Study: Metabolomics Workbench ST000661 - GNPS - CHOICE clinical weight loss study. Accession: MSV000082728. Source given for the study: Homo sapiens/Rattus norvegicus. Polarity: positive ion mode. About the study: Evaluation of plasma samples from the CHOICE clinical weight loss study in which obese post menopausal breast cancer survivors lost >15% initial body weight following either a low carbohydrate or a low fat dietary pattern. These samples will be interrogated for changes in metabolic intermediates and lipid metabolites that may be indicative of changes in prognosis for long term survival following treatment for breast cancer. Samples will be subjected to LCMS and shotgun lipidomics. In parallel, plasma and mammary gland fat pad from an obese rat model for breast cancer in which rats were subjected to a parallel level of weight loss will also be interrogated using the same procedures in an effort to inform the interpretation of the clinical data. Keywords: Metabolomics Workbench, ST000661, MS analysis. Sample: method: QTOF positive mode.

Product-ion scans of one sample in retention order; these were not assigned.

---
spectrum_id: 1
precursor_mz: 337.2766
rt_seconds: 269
mz: [84.0963,167.0776,195.0375,216.9697,245.0020,277.0189,337.2779]
intensity: [55,156,253,356,284,201,999]

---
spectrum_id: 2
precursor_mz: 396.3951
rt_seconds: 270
mz: [59.0636,59.0848,71.0981,101.0654,113.1349,149.0228,195.0418,201.0457,202.0467,202.0526,249.0719,295.0091,338.3398,360.3103,379.2100,396.3896]
intensity: [999,37,22,37,22,253,29,30,40,53,58,36,100,20,82,172]

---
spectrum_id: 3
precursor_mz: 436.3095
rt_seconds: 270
mz: [125.0592,153.0529,153.0910,154.0592,157.1034,179.1045,195.1015,207.1364,209.1080,224.1319,235.1733,236.1582,250.1869,253.1442,277.1774,296.1914,310.2058,323.2127,338.2431,352.2590,361.2990,365.2722,374.2714,375.1002,376.2897,394.2979,418.3328,436.3089]
intensity: [29,54,17,32,18,19,26,30,20,35,21,29,22,37,23,24,25,34,82,53,18,27,59,36,685,70,72,999]

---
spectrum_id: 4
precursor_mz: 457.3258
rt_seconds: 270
mz: [195.0356,429.3288,457.3256]
intensity: [54,80,999]

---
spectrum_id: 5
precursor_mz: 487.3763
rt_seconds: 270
mz: [83.0852,97.1059,148.8938,151.0747,165.0911,187.1116,195.0345,203.0322,203.1308,232.9780,232.9989,293.2116,324.9047,357.2870,427.0204,427.3604,443.9648,445.3661,469.3268,469.3435,487.3758]
intensity: [22,59,68,58,153,66,45,108,46,31,49,27,108,45,286,240,67,820,33,215,999]

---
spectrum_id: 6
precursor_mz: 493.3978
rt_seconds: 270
mz: [59.0652,67.0540,83.0903,181.0961,338.3510,475.3987,493.3946]
intensity: [545,60,100,49,134,159,999]

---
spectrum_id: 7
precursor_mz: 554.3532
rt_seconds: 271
mz: [217.0172,355.0670,371.0971,554.3577]
intensity: [999,96,62,148]

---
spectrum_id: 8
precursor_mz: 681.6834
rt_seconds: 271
mz: [59.0675,145.1014,155.1109,344.3503,383.2292,384.2466,487.3480,491.3656,492.3804,621.0526,646.4849,664.4843,681.6827]
intensity: [120,24,98,898,38,499,173,217,999,146,50,252,256]

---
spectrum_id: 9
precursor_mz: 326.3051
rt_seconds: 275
mz: [55.0590,67.0577,69.0733,81.0721,83.0886,91.0557,95.0861,97.1039,109.1029,119.0860,121.1016,123.1174,133.1014,143.1057,147.1165,149.1320,151.1464,161.1323,163.1469,175.1485,179.1790,189.1636,203.1758,221.2243,245.2264,263.2361,309.2777,326.3036]
intensity: [88,101,112,128,95,77,95,88,106,119,141,159,189,80,161,121,118,190,83,128,149,77,70,80,792,999,980,622]

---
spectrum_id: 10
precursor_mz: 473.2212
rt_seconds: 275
mz: [116.9683,147.0217,147.1182,195.0340,229.0066,237.0825,249.0678,279.0912,287.0238,299.2364,305.0395,305.1319,361.1004,361.1918,361.2199,417.1597,417.2561,417.2814,473.2221]
intensity: [26,125,65,122,54,92,155,80,21,22,59,244,27,611,24,999,300,26,356]

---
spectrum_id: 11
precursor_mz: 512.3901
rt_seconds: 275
mz: [81.0705,145.9540,512.3844]
intensity: [199,133,999]

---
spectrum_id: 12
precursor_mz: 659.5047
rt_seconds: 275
mz: [116.9697,195.0342,321.2277,365.2272,395.2517,657.3967,657.4112,659.4957]
intensity: [12,141,51,29,23,39,49,999]

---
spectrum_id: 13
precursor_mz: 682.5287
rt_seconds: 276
mz: [125.0990,217.0201,227.1279,227.1547,229.1458,267.1618,277.2083,337.2729,339.2872,351.2504,383.2426,398.2697,435.3507,441.3637,491.3680,493.3861,507.3708,529.3899,531.4116,547.4019,566.2581,613.4792,613.5076,622.3033,629.4786,631.4917,647.4885,682.5200]
intensity: [27,71,81,16,16,17,34,145,19,29,47,41,21,22,61,99,46,71,47,157,24,199,26,34,60,73,83,999]

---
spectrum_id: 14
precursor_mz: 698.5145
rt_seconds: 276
mz: [109.1034,119.0900,155.1073,170.1256,173.1295,199.1335,217.2130,229.1442,260.1960,313.2645,313.2782,337.2722,341.3085,365.2744,383.2750,401.2520,479.3640,479.3887,491.3734,503.3610,529.3743,531.4421,537.3902,563.3934,638.2944,680.4631,680.4871,698.5217]
intensity: [19,25,29,16,53,22,18,67,20,33,54,164,43,18,24,25,20,20,93,42,21,36,29,51,81,32,31,999]

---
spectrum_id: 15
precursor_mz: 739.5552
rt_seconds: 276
mz: [59.0591,59.0674,137.0963,155.1066,313.2682,411.3157,413.0197,424.3092,521.3543,522.3726,598.4778,598.5008,625.4020,679.3004,679.3538,721.5090,722.5173,739.5468]
intensity: [14,87,7,23,54,12,12,25,56,28,30,193,46,48,64,82,33,999]

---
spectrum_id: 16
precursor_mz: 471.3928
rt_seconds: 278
mz: [187.0847,195.0325,195.0517,201.0393,203.0315,204.0333,217.0195,228.2210,270.2418,271.2477,277.1106,277.1691,288.2556,289.2536,308.9400,411.0381,411.3229,453.3329,453.3837,453.4255,471.3950]
intensity: [96,17,15,11,11,23,12,9,199,213,13,27,36,27,33,118,8,13,383,28,999]

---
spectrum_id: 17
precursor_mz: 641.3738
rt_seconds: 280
mz: [223.0529,271.2055,279.1145,337.1858,397.0637,453.1229,456.1280,509.1868,510.1819,511.1886,512.1937,567.2515,568.2558,621.3103,623.3148,624.3195]
intensity: [47,22,33,21,28,69,22,117,24,89,141,50,126,66,40,999]

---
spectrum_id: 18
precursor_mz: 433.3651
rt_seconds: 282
mz: [55.0574,116.9682,155.0692,167.0684,195.0278,195.0367,195.0511,219.1609,238.9992,377.1109,391.3503,433.3668]
intensity: [21,67,403,36,19,94,19,82,85,107,55,999]

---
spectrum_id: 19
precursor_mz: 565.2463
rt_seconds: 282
mz: [116.9685,159.0819,195.0362,205.0408,215.1415,223.0517,241.0608,243.1732,268.9499,271.2053,279.1140,297.1285,310.9990,329.0076,335.1768,353.0410,371.0535,377.0957,397.0604,453.1221,509.1844,565.2460]
intensity: [21,14,126,12,30,163,20,12,18,57,116,23,31,70,98,17,486,11,42,169,556,999]

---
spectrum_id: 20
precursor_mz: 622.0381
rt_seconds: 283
mz: [141.0701,143.0889,147.1163,205.0432,215.1436,223.0510,224.0534,241.0625,241.1947,243.1754,271.2062,272.2082,279.1132,280.1159,297.1263,321.0275,335.1769,336.1800,377.0911,397.0566,433.1555,453.1220,454.1226,507.5688,509.1835,510.1867,565.2471,566.2515]
intensity: [21,23,33,33,68,248,22,46,25,28,134,34,195,25,38,22,230,53,35,54,101,338,51,29,999,257,680,272]

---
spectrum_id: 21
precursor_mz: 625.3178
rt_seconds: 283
mz: [141.0689,195.0357,215.1407,223.0517,225.0537,237.0801,241.0617,271.2074,271.2146,279.1089,280.1247,282.1251,297.1376,335.1813,338.1784,397.0516,436.1588,437.1652,453.1222,509.1840,511.1945,512.1897,513.1949,565.2457,565.2965,568.2564,569.2581,625.3215]
intensity: [19,18,19,79,21,35,27,33,20,50,45,22,34,86,24,41,52,36,94,325,32,94,130,809,26,72,132,999]

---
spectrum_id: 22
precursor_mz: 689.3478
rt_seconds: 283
mz: [69.0467,69.0569,69.0741,214.1157,621.3138,629.3094,629.3348,629.3466,671.4716,689.3534]
intensity: [168,31,5,9,56,8,37,24,42,999]

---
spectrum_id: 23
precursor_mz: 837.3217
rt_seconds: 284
mz: [217.0172,643.2916,837.3231]
intensity: [302,996,999]

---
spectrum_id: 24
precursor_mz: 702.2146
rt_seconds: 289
mz: [73.0462,184.0716,207.0301,223.0617,266.9992,281.0513,285.0102,297.0813,315.0933,341.0162,355.0680,359.0212,371.0999,389.1129,389.2325,429.0572,429.0918,445.1160,503.0981,519.1215,667.1603,667.1816,684.3395,685.1646,700.2809,702.2116]
intensity: [12,147,62,100,61,145,16,151,42,216,531,27,556,27,21,17,313,344,17,22,21,89,21,14,50,999]

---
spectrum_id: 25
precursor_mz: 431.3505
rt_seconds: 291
mz: [116.9681,134.9785,167.0695,195.0355,237.0827,431.3512]
intensity: [230,41,42,661,999,398]

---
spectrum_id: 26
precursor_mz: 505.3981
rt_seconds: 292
mz: [59.0641,137.0608,139.0815,151.0804,165.0939,167.0686,193.1218,195.0362,207.1368,209.0792,221.1610,249.1837,263.2015,291.1998,305.2487,319.2311,333.2432,347.2665,347.3026,385.3424,399.3659,403.3557,417.3732,427.3590,445.3697,447.3669,487.3813,505.3927]
intensity: [95,17,19,18,31,31,20,18,21,18,17,23,19,18,26,17,19,20,22,52,34,77,145,53,202,33,33,999]

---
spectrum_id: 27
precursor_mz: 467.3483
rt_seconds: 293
mz: [57.0727,195.0336,450.4020,467.3457]
intensity: [84,17,132,999]

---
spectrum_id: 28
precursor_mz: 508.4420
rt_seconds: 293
mz: [59.0693,175.1108,195.0355,195.0513,314.3381,445.3691,448.3836,463.3821,490.4030,508.4421]
intensity: [10,71,19,56,71,424,142,115,89,999]

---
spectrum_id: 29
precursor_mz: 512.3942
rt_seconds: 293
mz: [125.0595,308.2648,333.3141,335.3279,375.3270,389.3417,407.3427,407.3628,419.3432,421.3706,435.3430,449.3504,477.3492,495.3746,512.3990]
intensity: [70,74,38,154,163,80,127,127,172,173,439,312,321,94,999]

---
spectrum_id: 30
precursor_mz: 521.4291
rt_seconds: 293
mz: [59.0627,59.0867,195.0312,195.0986,293.2105,521.4330]
intensity: [314,8,21,42,17,999]

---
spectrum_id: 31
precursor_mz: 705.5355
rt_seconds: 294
mz: [59.0647,184.0763,207.1026,261.2177,469.3239,477.3260,496.4332,533.3753,545.3799,559.4017,589.4968,645.4865,673.5091,673.5213,687.4755,687.5195,687.5433,687.6049,688.5151,705.5349]
intensity: [115,158,34,38,25,51,182,108,999,110,113,148,136,60,92,183,46,31,92,785]

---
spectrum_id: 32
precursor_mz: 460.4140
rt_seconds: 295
mz: [81.0710,95.0879,107.0883,109.1021,119.0898,121.1020,123.1167,135.1148,149.1323,151.1110,161.1339,169.1221,175.1521,177.0745,177.1643,182.0835,203.1788,229.1961,259.2422,283.2464,285.2578,301.2555,407.3660,414.3741,425.3770,442.3674,443.3799,460.4119]
intensity: [105,53,38,142,45,70,999,36,51,150,73,526,92,39,59,39,77,47,189,53,43,68,95,44,364,337,148,599]

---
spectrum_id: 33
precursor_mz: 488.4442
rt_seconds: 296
mz: [165.0899,327.2471,428.3590,428.3740,432.2731,446.3619,470.3394,470.3702,470.3945,488.4483]
intensity: [62,131,498,149,500,635,52,403,52,999]

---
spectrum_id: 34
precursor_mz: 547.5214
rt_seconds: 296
mz: [163.0761,165.0908,177.0961,203.1048,203.1420,210.1844,227.2113,399.3612,427.3521,431.2897,445.3662,487.3416,487.3840,547.5194]
intensity: [130,246,34,73,109,167,212,102,475,53,593,677,620,999]

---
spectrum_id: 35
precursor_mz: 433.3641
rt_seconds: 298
mz: [57.0730,71.0910,85.1036,116.9695,149.0244,151.0746,151.0835,155.0667,167.0693,193.1232,195.0355,197.0414,237.0785,237.1013,238.0873,239.0045,239.0885,239.1518,275.1659,415.3564,433.3644]
intensity: [132,167,143,154,550,203,32,237,249,18,241,55,60,40,60,160,40,80,64,143,999]

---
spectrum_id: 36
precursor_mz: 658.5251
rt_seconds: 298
mz: [116.9675,195.0354,196.0382,227.1276,313.2714,351.2515,411.3429,467.3715,491.4074,523.3978,589.4807,607.4958,658.5233]
intensity: [91,999,216,40,86,68,45,61,21,33,67,28,316]

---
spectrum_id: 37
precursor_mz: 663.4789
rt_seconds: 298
mz: [184.0703,195.0374,201.0428,217.0155,253.1059,263.1247,265.1674,369.2696,451.3792,469.3314,469.3665,469.3904,507.3832,519.3605,533.3638,533.3784,575.3901,645.4478,645.4586,663.4767]
intensity: [19,36,102,18,22,11,11,20,18,53,8,98,31,8,24,56,191,35,53,999]

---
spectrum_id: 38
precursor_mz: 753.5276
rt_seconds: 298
mz: [59.0632,184.0760,185.0841,217.0214,262.2205,337.2762,361.2667,508.3333,607.3973,651.4584,684.5215,718.5298,735.4844,735.5427,753.5194]
intensity: [12,120,21,11,6,7,29,39,9,10,20,20,31,52,999]

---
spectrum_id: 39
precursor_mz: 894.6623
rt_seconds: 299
mz: [184.0725,277.2254,435.3590,531.3930,533.4078,561.4109,565.4138,579.3958,599.4995,615.4949,621.3655,659.4523,725.4736,741.5287,789.4792,805.5770,806.4753,816.5804,825.5852,858.5757,859.5970,859.6360,860.5958,876.5606,876.6030,876.6578,876.6690,885.5095]
intensity: [503,386,290,748,535,878,551,446,454,460,346,476,499,378,520,657,592,265,399,814,815,272,543,411,960,274,999,414]

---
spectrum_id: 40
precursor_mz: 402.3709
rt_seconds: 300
mz: [57.0741,95.0878,119.0850,135.1211,161.1396,195.0329,222.1603,242.2166,367.3422,384.3260,385.3506,386.1450]
intensity: [49,96,48,76,111,122,32,34,161,128,999,43]

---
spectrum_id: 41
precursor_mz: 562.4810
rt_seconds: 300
mz: [59.0632,98.9773,100.1145,363.2552,364.2498,364.2628,446.3782,484.3200,501.3211,502.3273,520.3412,544.3386,544.3658,544.4612,545.3948,562.4762,562.4888]
intensity: [38,49,147,186,93,303,258,999,55,743,167,684,57,171,285,335,463]

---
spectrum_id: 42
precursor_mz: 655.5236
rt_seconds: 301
mz: [59.0644,59.0751,189.1875,461.3783,582.2307,582.2554,595.2592,637.4741,637.4992,638.3062,638.3303,655.5185]
intensity: [133,32,8,36,27,81,41,85,14,99,43,999]

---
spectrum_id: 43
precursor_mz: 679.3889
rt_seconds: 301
mz: [59.0629,198.0550,217.0177,335.1977,485.3567,507.3657,507.3907,519.3409,519.3662,567.3959,619.3046,679.3949]
intensity: [179,42,525,37,999,525,45,69,91,72,50,553]

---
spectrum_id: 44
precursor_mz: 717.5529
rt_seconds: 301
mz: [59.0627,184.0736,195.0362,238.0720,423.3213,467.3675,468.3751,517.3835,531.3765,545.4014,699.4795,699.5227,699.5611,699.5835,700.4419,715.2724,717.5496]
intensity: [8,270,6,7,6,9,6,6,6,16,66,22,7,7,7,17,999]

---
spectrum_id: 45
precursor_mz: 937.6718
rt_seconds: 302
mz: [291.1899,293.2058,293.2188,430.2423,627.4673,643.4559,643.4833,659.4463,805.5507,813.5427,821.5234,821.5791,823.5696,849.4626,849.5556,866.5687,879.5458,879.6399,884.5731,891.6397,901.6165,901.6462,901.6737,919.6429,919.6703,919.7216,934.6769,937.6726]
intensity: [6,15,9,7,81,66,8,13,7,9,7,10,10,10,28,10,7,10,7,7,7,7,10,86,165,16,8,999]

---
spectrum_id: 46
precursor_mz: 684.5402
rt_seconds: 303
mz: [99.0848,161.1316,171.0990,179.1424,227.1287,229.1457,277.2125,339.2881,339.3206,351.2524,367.2450,437.3617,493.3907,509.3792,517.4225,517.4487,519.4041,533.4176,549.4165,587.5001,615.5012,631.4997,633.5066,643.2984,649.5047,666.5228,682.4048,684.5378]
intensity: [13,16,12,12,90,25,22,157,13,165,12,105,97,33,81,22,17,34,84,12,305,39,116,27,23,32,12,999]

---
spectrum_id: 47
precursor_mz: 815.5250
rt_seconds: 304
mz: [184.0737,185.0768,195.0352,198.9772,293.2087,325.2106,363.2913,364.2927,505.3616,521.3492,523.3529,587.3635,621.0315,630.5137,630.5574,643.4528,725.4964,727.4786,744.5336,779.5488,780.5383,781.5472,781.5710,795.0855,797.4818,797.5585,797.6317,798.5408]
intensity: [369,70,295,59,84,44,70,66,141,47,47,60,61,46,51,180,44,94,45,163,137,123,69,58,81,999,46,104]

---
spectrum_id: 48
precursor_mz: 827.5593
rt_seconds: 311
mz: [125.0010,184.0730,185.0768,533.3876,642.5220,739.4717,791.5685,809.5880,810.5322]
intensity: [35,406,42,22,45,28,38,999,29]

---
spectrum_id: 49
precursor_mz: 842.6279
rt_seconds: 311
mz: [184.0728,337.2762,524.3751,535.3619,603.5308,742.4943,754.5017,806.5656,808.5859,824.5786,825.5743,839.8689]
intensity: [811,25,25,24,429,26,90,120,460,999,42,26]

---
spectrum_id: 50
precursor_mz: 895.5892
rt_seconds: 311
mz: [184.0725,603.5560,699.3251,701.4922,701.5594,835.4678,877.5961,877.6410,892.7825,895.6000]
intensity: [226,20,25,21,999,24,37,29,22,987]

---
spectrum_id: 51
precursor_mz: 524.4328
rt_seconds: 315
mz: [95.0936,121.1057,135.1143,184.0812,227.1628,229.1761,263.2326,335.2558,337.2710,337.2995,339.2971,489.3954,507.4106,507.4203,524.4257]
intensity: [44,21,45,70,231,59,31,35,146,71,36,999,175,29,229]
